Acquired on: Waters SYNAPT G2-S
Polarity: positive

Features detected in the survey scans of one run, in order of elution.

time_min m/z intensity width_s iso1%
4.83 138.964 2.3e2 4 -
4.83 186.997 1.5e2 4 -
4.83 246.862 1.2e2 4 -
4.83 179.099 1.1e2 6 -
4.83 161.006 3.2e2 5 -
4.83 134.935 2.1e2 7 -
4.83 142.960 1.8e2 16 -
4.83 149.018 1.8e2 8 -
4.83 161.090 1.2e2 12 -
4.83 171.144 3.6e2 3 -
4.83 172.127 1.9e2 8 -
4.83 194.115 1.9e2 6 -
4.83 184.881 1.3e2 7 -
4.83 260.934 8.7e1 6 -
4.87 195.909 3.3e2 5 -
4.87 184.988 1.6e2 6 -
4.87 93.006 9.1e1 6 -
4.87 142.955 9.0e1 6 -
4.87 100.949 2.7e2 7 -
4.87 99.962 1.9e2 4 -
4.87 140.987 1.4e2 7 -
4.87 124.948 1.3e2 8 -
4.87 177.945 1.3e2 6 -
4.87 158.954 9.7e1 5 -
4.88 104.001 4.2e2 18 -
4.88 114.959 1.9e2 7 -
4.88 233.069 1.1e2 5 -
4.88 236.935 1.1e2 8 -
4.89 136.915 1.8e2 6 -
4.89 241.880 1.7e2 6 -
4.89 413.270 1.7e2 5 -
4.89 218.923 1.1e2 6 -
4.89 86.010 7.9e1 5 -
4.90 163.033 1.7e2 8 -
4.90 125.979 2.5e2 13 -
4.90 95.966 2.2e2 6 -
4.90 199.175 1.5e2 6 -
4.90 79.047 8.0e1 3 -
4.91 214.135 2.4e2 3 -
4.91 112.949 2.4e2 9 -
4.91 174.143 2.0e2 15 -
4.91 135.037 8.6e1 3 -
4.92 195.907 3.5e2 26 -
4.92 233.077 1.8e2 6 -
4.92 258.883 9.9e1 3 -
4.92 347.816 9.1e1 7 -
4.92 128.977 5.2e1 3 -
4.93 137.957 3.5e2 6 -
4.93 112.963 1.3e2 7 -
4.93 60.979 1.2e2 5 -
4.93 222.955 1.1e2 4 -
4.93 111.086 1.0e2 4 -
4.94 142.953 1.9e2 3 -
4.94 138.966 1.6e2 5 -
4.94 209.977 1.6e2 4 -
4.94 280.870 1.4e2 5 -
4.94 156.956 1.4e2 9 -
4.94 127.971 1.3e2 6 -
4.94 429.244 1.1e2 6 -
4.94 90.968 7.4e1 4 -
4.95 233.073 3.2e2 4 -
4.95 122.053 1.4e2 6 -
4.95 157.997 1.4e2 9 -
4.96 131.922 1.6e2 5 -
4.96 136.069 1.4e2 5 -
4.96 200.140 3.5e2 5 -
4.96 183.108 3.0e2 4 -
4.96 138.983 1.9e2 2 -
4.96 223.904 1.5e2 1 -
4.97 195.116 2.0e2 6 -
4.97 209.920 1.4e2 4 -
4.97 89.932 1.4e2 9 -
4.98 173.043 1.5e2 6 -
4.98 99.961 1.4e2 19 -
4.98 171.027 1.1e2 7 -
4.98 70.934 7.1e1 5 -
4.99 293.111 1.9e2 5 -
4.99 281.098 1.8e2 3 -
4.99 140.956 1.8e2 4 -
5.00 268.908 3.1e2 23 -
5.00 201.883 1.4e2 11 -
5.00 133.920 1.3e2 4 -
5.00 193.926 1.1e2 4 -
5.01 261.128 2.0e2 5 -
5.01 133.078 1.5e2 3 -
5.01 100.925 1.0e2 12 -
5.01 163.070 7.7e1 3 -
5.01 309.939 1.3e2 4 -
5.01 179.058 9.0e1 5 -
5.02 258.884 1.7e2 5 -
5.02 138.982 1.6e2 8 -
5.02 181.925 1.6e2 5 -
5.03 413.271 2.2e2 9 -
5.03 241.103 1.8e2 8 -
5.03 207.980 1.4e2 1 -
5.03 301.074 4.0e2 9 -
5.03 126.965 2.9e2 25 -
5.03 182.958 2.2e2 5 -
5.03 116.969 2.2e2 17 -
5.03 192.140 1.8e2 9 -
5.03 161.091 1.8e2 5 -
5.03 172.971 1.7e2 7 -
5.03 236.935 1.5e2 8 -
5.03 139.956 1.5e2 10 -
5.03 384.270 9.9e1 7 -
5.03 273.890 6.4e1 6 -
5.05 104.001 4.2e2 6 -
5.05 218.103 2.5e2 18 -
5.05 184.988 2.1e2 6 -
5.05 124.949 1.6e2 7 -
5.05 140.997 1.4e2 7 -
5.05 192.938 9.0e1 4 -
5.05 275.888 8.1e1 5 -
5.08 102.006 3.6e2 11 -
5.08 171.142 3.0e2 11 -
5.08 114.964 2.7e2 6 -
5.08 105.027 1.1e2 10 -
5.08 195.118 2.9e2 7 -
5.08 156.036 2.6e2 6 -
5.08 174.145 2.0e2 7 -
5.08 107.042 9.1e1 5 -
5.08 170.111 8.6e1 6 -
5.08 96.930 6.3e1 4 -
5.08 135.037 6.0e1 4 -
5.09 214.137 2.0e2 6 -
5.09 177.943 1.5e2 9 -
5.09 233.067 1.4e2 5 -
5.09 277.122 7.9e1 4 -
5.10 141.977 2.4e2 9 -
5.10 166.954 2.1e2 3 -
5.10 136.069 1.3e2 9 -
5.11 125.980 3.0e2 4 -
5.11 130.058 2.4e2 2 -
5.11 192.942 2.3e2 6 -
5.11 172.126 1.8e2 6 -
5.12 194.113 4.2e2 6 -
5.12 94.958 2.2e2 11 -
5.12 229.139 1.7e2 7 -
5.12 209.925 1.7e2 3 -
5.12 111.085 1.5e2 7 -
5.12 125.099 1.2e2 7 -
5.12 102.006 3.6e2 11 -
5.12 127.973 2.7e2 8 -
5.12 126.963 2.4e2 3 -
5.12 312.325 2.2e2 16 -
5.12 220.056 2.2e2 3 -
5.12 197.124 2.0e2 3 -
5.12 156.956 1.4e2 13 -
5.12 114.999 1.2e2 10 -
5.12 144.986 1.2e2 3 -
5.14 429.247 1.9e2 5 -
5.14 158.081 1.1e2 15 -
5.14 179.061 1.1e2 5 -
5.14 122.053 8.8e1 4 -
5.14 170.091 1.7e2 2 -
5.14 168.948 1.6e2 7 -
5.15 161.005 3.2e2 4 -
5.15 218.925 1.4e2 2 -
5.15 192.154 3.3e2 5 -
5.15 154.976 1.7e2 4 -
5.15 208.940 1.4e2 11 -
5.16 130.959 2.5e2 5 -
5.16 151.915 2.1e2 5 -
5.16 144.075 1.9e2 4 -
5.16 130.058 1.3e2 5 -
5.16 317.048 1.1e2 4 -
5.17 163.034 1.3e2 10 -
5.17 93.967 1.1e2 4 -
5.17 103.949 1.1e2 4 -
5.17 182.187 8.5e1 3 -
5.17 241.881 8.4e1 4 -
5.18 261.127 2.1e2 3 -
5.18 193.924 9.8e1 2 -
5.18 86.946 9.5e1 5 -
5.18 219.929 7.6e1 9 -
5.19 98.963 9.9e1 15 -
5.20 192.945 2.4e2 4 -
5.20 126.979 1.8e2 5 -
5.21 209.924 2.4e2 6 -
5.21 140.063 1.7e2 14 -
5.21 174.142 1.7e2 6 -
5.21 138.984 1.4e2 8 -
5.21 187.120 1.1e2 3 -
5.21 181.981 8.6e1 13 -
5.21 229.134 8.3e1 9 -
5.22 190.929 3.2e2 9 -
5.22 173.042 2.7e2 10 -
5.22 138.965 1.1e2 7 -
5.22 97.953 1.0e2 6 -
5.24 192.935 1.4e2 5 -
5.24 178.116 8.2e1 6 -
5.25 137.957 3.3e2 6 -
5.25 284.236 1.7e2 15 -
5.25 177.941 1.5e2 6 -
5.25 284.293 1.4e2 9 -
5.25 214.137 1.2e2 4 -
5.25 55.927 9.8e1 8 -
5.29 105.026 1.9e2 4 -
5.29 122.052 1.5e2 6 -
5.29 92.959 1.1e2 6 -
